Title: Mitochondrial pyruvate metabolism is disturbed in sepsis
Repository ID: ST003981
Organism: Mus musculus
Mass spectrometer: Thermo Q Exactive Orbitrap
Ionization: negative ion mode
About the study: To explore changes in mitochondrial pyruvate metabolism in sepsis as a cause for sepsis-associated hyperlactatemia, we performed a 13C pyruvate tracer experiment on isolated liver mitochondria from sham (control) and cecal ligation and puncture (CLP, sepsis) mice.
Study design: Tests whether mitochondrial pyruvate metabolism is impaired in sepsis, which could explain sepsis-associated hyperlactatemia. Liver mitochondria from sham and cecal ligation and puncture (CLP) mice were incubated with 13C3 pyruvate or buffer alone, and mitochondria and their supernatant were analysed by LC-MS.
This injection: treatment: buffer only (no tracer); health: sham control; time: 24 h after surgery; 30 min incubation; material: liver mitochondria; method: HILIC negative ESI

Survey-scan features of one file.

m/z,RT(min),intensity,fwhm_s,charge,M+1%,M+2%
136.991,9.37,6.2e5,37,-,-,-
300.038,9.38,1.1e6,32,-,-,-
109.029,9.40,4.4e5,263,-,-,-
219.978,9.44,8.8e5,39,-,-,-
199.027,9.48,7.0e5,29,-,-,-
267.045,9.48,5.1e5,25,-,-,-
220.976,9.48,4.5e5,40,-,-,-
185.043,9.49,7.0e6,29,1,6,-
169.050,9.49,4.7e5,45,-,-,-
259.021,9.50,2.9e6,29,-,-,-
213.037,9.50,1.5e6,29,-,-,-
229.068,9.50,9.0e5,19,-,-,-
253.008,9.50,5.9e5,19,-,-,-
307.074,9.50,5.8e5,2,-,-,-
188.017,9.51,8.0e5,27,-,-,-
92.975,9.51,4.5e5,154,-,-,-
141.019,9.52,4.4e5,6,-,-,-
171.006,9.54,1.1e7,19,-,-,-
306.065,9.54,6.8e5,9,-,-,-
505.269,9.57,1.7e6,19,1,26,-
362.992,9.57,1.0e6,18,-,-,-
306.082,9.57,9.1e5,13,-,-,-
306.066,9.57,8.4e5,8,-,-,-
330.052,9.57,5.0e5,16,-,-,-
134.894,9.58,1.3e6,25,-,-,-
613.160,9.59,1.4e6,9,1,23,-
635.142,9.59,8.2e5,7,-,-,-
328.056,9.60,1.2e7,18,1,11,-
99.009,9.60,1.9e6,5,-,-,-
360.121,9.60,1.3e6,15,-,-,-
404.052,9.60,1.1e6,15,-,-,-
304.059,9.60,7.9e5,16,-,-,-
361.994,9.60,7.6e5,17,-,-,-
272.088,9.61,1.5e6,15,1,12,-
338.064,9.61,5.9e5,17,-,-,-
410.060,9.61,5.2e5,17,-,-,-
426.033,9.61,4.3e5,20,-,-,-
307.072,9.62,9.4e5,16,-,-,-
306.067,9.63,7.5e5,5,-,-,-
541.306,9.63,6.4e5,18,-,-,-
136.892,9.63,4.4e5,20,-,-,-
235.108,9.64,1.6e6,36,-,-,-
307.073,9.64,8.2e5,8,-,-,-
354.059,9.64,4.9e5,23,-,-,-
99.009,9.66,2.0e6,9,-,-,-
335.134,9.67,4.8e5,14,-,-,-
204.903,9.68,6.7e5,133,-,-,-
166.018,9.68,4.6e5,13,-,-,-
244.093,9.71,5.2e5,14,-,-,-
300.047,9.72,1.5e6,22,-,-,-
234.975,9.77,1.1e7,42,-,-,-
288.119,9.77,2.2e6,12,1,14,-
78.959,9.78,1.1e7,10,-,-,-
125.024,9.78,5.5e5,24,-,-,-
99.009,9.79,1.7e6,4,-,-,-
137.024,9.81,6.4e5,211,-,-,-
195.962,9.83,6.0e5,19,-,-,-
99.009,9.84,1.6e6,3,-,-,-
188.962,9.84,8.8e5,24,-,-,-
217.082,9.84,6.1e5,13,-,-,-
237.014,9.84,5.6e5,24,-,-,-
183.063,9.84,5.5e5,24,-,-,-
244.959,9.86,7.4e5,15,-,-,-
95.980,9.86,5.8e5,21,-,-,-
142.012,9.86,5.4e5,20,-,-,-
199.001,9.86,5.2e5,19,-,-,-
192.988,9.87,3.8e6,25,-,-,-
341.106,9.87,2.8e6,127,-,-,-
233.993,9.87,8.3e5,20,1,21,-
222.977,9.87,5.4e5,16,-,-,-
78.959,9.88,1.3e7,18,-,-,-
220.982,9.88,1.3e6,23,-,-,-
159.122,9.88,4.7e5,253,-,-,-
94.981,9.89,1.2e7,22,-,-,-
167.032,9.89,1.3e6,20,-,-,-
102.028,9.89,1.3e6,24,-,-,-
137.058,9.89,7.4e5,13,-,-,-
163.003,9.89,5.4e5,7,-,-,-
227.923,9.89,5.4e5,20,-,-,-
274.990,9.89,4.9e5,21,-,-,-
139.037,9.90,3.6e6,21,-,-,-
453.100,9.90,5.0e5,17,-,-,-
232.996,9.90,1.0e6,20,-,-,-
122.025,9.91,5.5e6,181,-,-,-
108.996,9.91,3.0e6,21,-,-,-
118.030,9.91,7.2e5,641,-,-,-
76.970,9.92,6.8e5,17,-,-,-
265.118,9.93,3.7e6,23,1,15,-
274.128,9.93,6.7e5,89,-,-,-
208.962,9.93,5.0e5,16,-,-,-
136.040,9.94,9.3e5,386,-,-,-
147.030,9.98,6.9e5,221,-,-,-
199.072,10.04,4.7e5,13,-,-,-
98.025,10.05,5.8e5,245,-,-,-
75.009,10.06,1.1e7,151,-,-,-
92.034,10.06,1.3e6,147,-,-,-
130.051,10.08,1.6e6,22,-,-,-
169.050,10.08,5.7e5,69,-,-,-
117.056,10.11,6.4e6,16,-,-,-
162.893,10.11,1.4e6,169,-,-,-
145.062,10.11,1.2e6,173,-,-,-
171.030,10.11,1.1e6,97,-,-,-
160.892,10.11,1.0e6,165,-,-,-
156.895,10.11,8.6e5,177,-,-,-
238.869,10.11,6.4e5,126,-,-,-
164.895,10.11,6.0e5,161,-,-,-
158.893,10.11,5.4e5,141,-,-,-
202.903,10.11,4.8e5,136,-,-,-
338.141,10.11,4.4e5,51,-,-,-
237.870,10.12,5.2e5,124,-,-,-
401.128,10.13,5.1e6,133,-,-,-
368.151,10.13,5.9e5,64,-,-,-
240.870,10.14,8.8e5,130,-,-,-
234.871,10.15,5.4e5,125,-,-,-
161.894,10.16,5.2e5,165,-,-,-
147.020,10.17,1.0e6,476,-,-,-
130.944,10.21,1.1e7,77,-,-,-
216.047,10.22,4.3e5,18,-,-,-
169.062,10.23,8.2e5,170,-,-,-
200.016,10.23,7.2e5,29,-,-,-
89.015,10.24,5.0e5,29,-,-,-
130.944,10.27,1.0e7,3,-,-,-
117.056,10.27,6.8e6,11,-,-,-
172.022,10.27,1.8e6,20,-,-,-
110.976,10.27,5.3e5,20,-,-,-
174.996,10.28,4.6e5,20,-,-,-
100.004,10.29,6.8e5,226,-,-,-
231.098,10.29,5.9e5,17,-,-,-
540.053,10.32,8.0e5,14,1,19,-
662.101,10.33,5.5e6,14,1,24,5
155.002,10.35,9.9e6,5,-,-,-
130.944,10.36,1.0e7,8,-,-,-
117.056,10.36,7.0e6,6,-,-,-
100.040,10.39,5.5e5,253,-,-,-
322.042,10.42,5.6e5,21,-,-,-
146.966,10.42,5.2e5,20,-,-,-
86.061,10.43,8.5e5,181,-,-,-
146.966,10.46,4.8e5,3,-,-,-
201.088,10.48,7.2e5,16,-,-,-
162.019,10.50,9.6e5,156,-,-,-
119.025,10.50,4.7e5,148,-,-,-
94.030,10.51,2.6e6,1086,-,-,-
277.121,10.52,2.2e6,13,1,12,-
313.098,10.52,4.8e5,14,-,-,-
161.913,10.53,1.3e6,125,-,-,-
159.894,10.53,8.8e5,172,-,-,-
404.103,10.53,6.2e5,77,-,-,-
199.058,10.53,6.1e5,76,-,-,-
340.116,10.53,5.1e5,16,-,-,-
130.944,10.54,1.1e7,6,-,-,-
155.002,10.54,1.0e7,25,-,-,-
100.933,10.54,7.9e6,122,-,-,-
117.056,10.54,7.7e6,25,1,6,-
229.011,10.54,7.0e6,22,1,6,-
115.040,10.54,4.5e6,127,-,-,-
311.013,10.54,4.5e5,20,-,-,-
143.991,10.58,1.7e6,73,-,-,-
146.966,10.61,7.2e5,6,-,-,-
251.014,10.64,5.3e5,72,-,-,-
101.024,10.68,1.3e7,25,-,-,-
130.944,10.68,1.1e7,10,-,-,-
87.010,10.69,9.2e5,2,-,-,-
429.124,10.70,7.8e5,115,-,-,-
204.087,10.75,8.0e6,27,-,-,-
234.134,10.78,1.8e6,194,-,-,-
146.966,10.78,7.7e5,28,-,-,-
130.944,10.81,1.1e7,3,-,-,-
171.986,10.82,1.6e6,52,-,-,-
238.038,10.82,8.5e5,17,-,-,-
90.019,10.83,6.9e6,5,-,-,-
204.087,10.88,8.0e6,9,-,-,-
96.970,10.90,6.0e6,56,-,-,-
130.944,10.91,1.1e7,7,-,-,-
90.019,10.91,7.4e6,12,-,-,-
117.056,10.91,6.9e6,9,-,-,-
130.944,10.95,1.1e7,3,-,-,-
155.002,10.96,9.9e6,10,-,-,-
169.012,10.96,5.5e6,40,-,-,-
182.996,10.96,5.3e5,69,-,-,-
115.919,11.00,8.2e5,2,-,-,-
130.944,11.01,1.1e7,16,-,-,-
155.002,11.01,9.3e6,64,-,-,-
122.025,11.01,4.4e6,133,-,-,-
133.050,11.01,2.6e6,201,-,-,-
197.006,11.01,2.0e6,54,-,-,-
169.012,11.02,5.5e6,30,-,-,-
205.071,11.02,1.2e6,99,-,-,-
101.024,11.13,1.4e7,2,-,-,-
147.030,11.13,6.2e5,62,-,-,-
324.030,11.16,1.6e6,18,1,19,-
390.230,11.16,9.6e5,113,-,-,-
277.085,11.20,7.7e5,18,-,-,-
172.061,11.20,4.6e5,144,-,-,-
155.035,11.22,5.2e5,35,-,-,-
246.117,11.26,4.5e5,19,-,-,-
245.113,11.29,4.2e6,18,-,-,-
293.149,11.29,1.1e6,19,-,-,-
232.978,11.35,5.8e5,113,-,-,-
204.087,11.37,1.4e7,39,1,9,-
155.035,11.37,4.3e5,4,-,-,-
309.107,11.41,7.2e5,22,-,-,-
188.092,11.43,2.1e6,244,-,-,-
130.944,11.47,1.2e7,2,-,-,-
362.048,11.47,1.2e6,18,-,-,-
155.035,11.47,4.7e5,4,-,-,-
158.046,11.48,1.1e6,174,-,-,-
347.037,11.48,4.8e5,16,-,-,-
87.045,11.50,1.4e7,3,-,-,-
88.004,11.52,6.3e5,166,-,-,-
155.035,11.53,6.1e5,6,-,-,-
130.944,11.55,1.3e7,5,-,-,-
115.040,11.59,5.0e6,51,-,-,-
130.944,11.60,1.3e7,5,-,-,-
99.009,11.61,2.9e6,40,-,-,-
230.158,11.61,1.2e6,24,-,-,-
229.155,11.66,1.0e7,26,-,-,-
155.035,11.66,7.4e5,39,-,-,-
142.051,11.67,1.7e6,124,-,-,-
100.934,11.69,8.5e6,61,-,-,-
172.958,11.69,3.5e6,124,-,-,-
160.061,11.69,1.2e6,104,-,-,-
130.944,11.70,1.3e7,11,-,-,-
203.056,11.71,2.8e6,67,1,9,-
154.947,11.71,7.3e5,114,-,-,-
258.133,11.72,8.3e5,154,-,-,-
212.074,11.74,8.7e6,22,-,-,-
114.020,11.74,6.8e5,342,-,-,-
126.056,11.74,4.6e5,95,-,-,-
147.030,11.79,5.2e5,13,-,-,-
117.056,11.80,6.9e6,5,-,-,-
259.129,11.81,6.1e6,18,1,11,-
184.061,11.81,3.6e6,32,-,-,-
116.921,11.81,3.4e6,225,-,-,-
166.087,11.81,2.5e6,1100,-,-,-
156.066,11.81,1.4e6,54,-,-,-
211.022,11.81,6.3e5,74,-,-,-
352.156,11.84,5.5e6,161,1,13,-
130.944,11.90,1.2e7,5,-,-,-
183.027,11.90,4.1e6,63,-,-,-
170.082,11.90,3.0e6,249,-,-,-
186.973,11.90,7.2e5,99,-,-,-
123.045,11.90,6.9e5,50,-,-,-
147.030,11.90,5.1e5,7,-,-,-
185.045,11.91,9.7e5,61,-,-,-
233.102,11.93,5.7e5,68,-,-,-
152.072,11.93,4.4e5,249,-,-,-
212.074,11.94,9.2e6,13,-,-,-
200.165,11.95,2.1e6,104,-,-,-
218.103,11.96,1.4e7,18,1,10,1
103.040,11.97,1.3e7,105,-,-,-
130.059,12.00,5.2e5,20,-,-,-
129.056,12.02,7.0e6,14,-,-,-
111.045,12.02,4.9e5,115,-,-,-
153.056,12.06,7.7e5,23,-,-,-
109.066,12.06,4.4e5,35,-,-,-
168.066,12.08,9.5e5,377,-,-,-
87.009,12.09,1.4e7,4,-,-,-
261.127,12.09,2.8e6,21,1,10,5
227.041,12.09,6.1e5,128,-,-,-
147.030,12.10,5.7e5,12,-,-,-
214.071,12.15,4.6e5,12,-,-,-
130.944,12.20,1.3e7,18,-,-,-
212.074,12.20,1.2e7,9,-,-,-
155.002,12.20,8.2e6,66,-,-,-
187.061,12.20,3.5e6,62,-,-,-
171.066,12.20,2.9e6,135,1,8,-
234.097,12.20,2.7e6,42,1,9,-
189.076,12.20,2.0e6,67,1,8,-
169.050,12.20,1.8e6,54,-,-,-
147.030,12.20,6.8e5,14,-,-,-
220.082,12.23,1.2e6,45,-,-,-
114.092,12.26,2.1e6,71,-,-,-
280.157,12.28,1.3e6,27,-,-,-
225.037,12.30,6.7e5,24,-,-,-
87.044,12.31,7.1e5,7,-,-,-
219.142,12.32,8.5e5,156,-,-,-
212.074,12.34,1.1e7,9,-,-,-
130.944,12.35,1.3e7,9,-,-,-
102.028,12.35,3.2e6,58,-,-,-
147.066,12.36,1.8e6,58,-,-,-
99.045,12.36,1.1e6,96,-,-,-
130.944,12.39,1.3e7,17,-,-,-
212.074,12.39,1.2e7,8,-,-,-
100.933,12.39,9.0e6,58,-,-,-
233.059,12.39,4.6e5,16,-,-,-
428.057,12.41,1.5e6,22,-,-,-
693.117,12.42,2.5e6,13,1,21,7
347.051,12.44,6.8e5,17,-,-,-
715.099,12.44,5.9e5,15,-,-,-
147.030,12.44,5.5e5,2,-,-,-
218.139,12.46,7.4e6,229,-,-,-
147.030,12.48,5.3e5,3,-,-,-
268.094,12.51,4.9e5,32,-,-,-
154.014,12.52,2.6e6,32,-,-,-
186.077,12.52,1.5e6,138,-,-,-
147.030,12.52,5.6e5,5,-,-,-
230.102,12.52,4.6e5,73,-,-,-
181.050,12.59,5.0e5,21,-,-,-
212.074,12.60,1.2e7,8,-,-,-
144.066,12.60,2.6e6,64,-,-,-
113.024,12.65,4.4e6,176,-,-,-
212.056,12.65,5.3e5,51,-,-,-
147.030,12.70,7.4e5,9,-,-,-
138.056,12.71,9.6e5,20,-,-,-
316.138,12.73,4.8e5,52,-,-,-
210.077,12.76,5.9e5,57,-,-,-
157.050,12.77,8.9e5,103,-,-,-
246.170,12.77,4.5e5,62,-,-,-
150.056,12.80,1.1e6,297,-,-,-
198.077,12.80,8.4e5,61,-,-,-
113.022,12.80,8.4e5,102,-,-,-
141.056,12.81,2.6e6,200,-,-,-
183.033,12.81,4.6e5,28,-,-,-
228.087,12.82,5.1e5,49,-,-,-
112.040,12.82,4.8e5,336,-,-,-
212.074,12.84,1.3e7,16,-,-,-
169.048,12.84,2.7e6,46,-,-,-
302.159,12.84,8.2e5,85,-,-,-
230.175,12.84,7.5e5,103,-,-,-
171.030,12.84,4.5e5,22,-,-,-
432.046,12.86,1.7e6,65,1,16,-
115.004,12.86,1.1e6,33,-,-,-
304.096,12.88,1.1e6,17,1,15,-
117.019,12.89,5.1e6,25,-,-,-
242.139,12.89,2.4e6,86,1,15,-
147.030,12.89,8.7e5,10,-,-,-
245.113,12.92,4.8e5,14,-,-,-
259.129,12.93,9.3e5,16,-,-,-
212.074,12.96,1.4e7,5,-,-,-
88.048,13.02,8.2e6,68,-,-,-
318.111,13.03,5.0e5,20,-,-,-
117.019,13.05,4.6e6,10,-,-,-
147.030,13.05,9.4e5,10,-,-,-
89.049,13.05,8.7e5,38,-,-,-
417.090,13.05,4.4e5,31,-,-,-
612.349,13.07,8.8e5,27,1,33,-
379.112,13.07,6.0e5,15,-,-,-
147.030,13.08,1.0e6,5,-,-,-
380.132,13.09,2.7e6,9,-,-,-
83.050,13.09,4.4e5,56,-,-,-
379.117,13.10,1.1e6,10,-,-,-
579.332,13.10,4.6e5,33,-,-,-
379.121,13.11,3.3e6,6,-,-,-
99.009,13.13,1.3e6,6,-,-,-
116.928,13.14,1.2e7,5,-,-,-
112.985,13.14,1.2e7,24,-,-,-
379.144,13.15,2.1e6,25,-,-,-
335.144,13.17,5.5e5,23,-,-,-
477.111,13.17,4.5e5,26,-,-,-
147.030,13.18,1.0e6,3,-,-,-
117.019,13.20,5.6e6,8,-,-,-
402.119,13.20,2.2e6,34,-,-,-
781.258,13.20,1.6e6,23,1,44,-
94.786,13.20,9.5e5,22,-,-,-
212.074,13.21,1.4e7,10,-,-,-
116.928,13.21,1.0e7,4,-,-,-
479.060,13.21,4.1e6,20,1,16,5
167.069,13.21,2.5e6,2,-,-,-
759.276,13.21,1.6e6,15,1,34,12
145.074,13.21,1.0e6,2,-,-,-
113.024,13.22,2.3e6,3,-,-,-
578.329,13.22,1.3e6,37,-,-,-
147.030,13.22,1.0e6,2,-,-,-
321.128,13.22,7.4e5,29,-,-,-
381.138,13.23,1.2e7,24,1,13,-
116.928,13.26,9.7e6,2,-,-,-
379.157,13.26,5.3e5,17,-,-,-
401.116,13.27,1.4e7,35,-,-,-
379.122,13.27,3.5e6,15,-,-,-
379.150,13.27,1.2e6,26,-,-,-
803.240,13.27,5.7e5,30,-,-,-
611.144,13.28,1.5e6,19,-,-,-
436.052,13.29,9.0e5,29,-,-,-
261.123,13.33,6.1e5,33,-,-,-
99.009,13.34,1.4e6,11,-,-,-
103.004,13.35,3.2e6,26,-,-,-
147.030,13.35,2.0e6,9,-,-,-
126.019,13.35,8.2e5,36,-,-,-
119.035,13.37,2.9e6,756,1,6,-
133.014,13.39,5.5e6,10,-,-,-
212.074,13.41,1.3e7,2,-,-,-
116.928,13.41,1.2e7,9,-,-,-
115.040,13.41,1.0e7,11,-,-,-
116.928,13.44,1.3e7,2,-,-,-
212.910,13.44,6.5e5,22,-,-,-
115.040,13.45,1.4e7,4,-,-,-
112.985,13.45,1.3e7,16,-,-,-
127.040,13.45,3.9e6,61,-,-,-
113.024,13.45,2.7e6,668,-,-,-
247.056,13.45,4.7e5,21,-,-,-
190.054,13.46,3.2e6,17,-,-,-
212.074,13.47,1.4e7,9,-,-,-
423.098,13.49,6.9e5,28,-,-,-
261.072,13.51,6.1e5,18,-,-,-
275.087,13.51,5.3e5,20,-,-,-
133.014,13.53,1.3e7,7,-,-,-
147.030,13.53,4.5e6,8,-,-,-
169.048,13.54,1.0e6,69,-,-,-
147.030,13.57,5.4e6,2,-,-,-
226.108,13.57,1.1e6,34,-,-,-
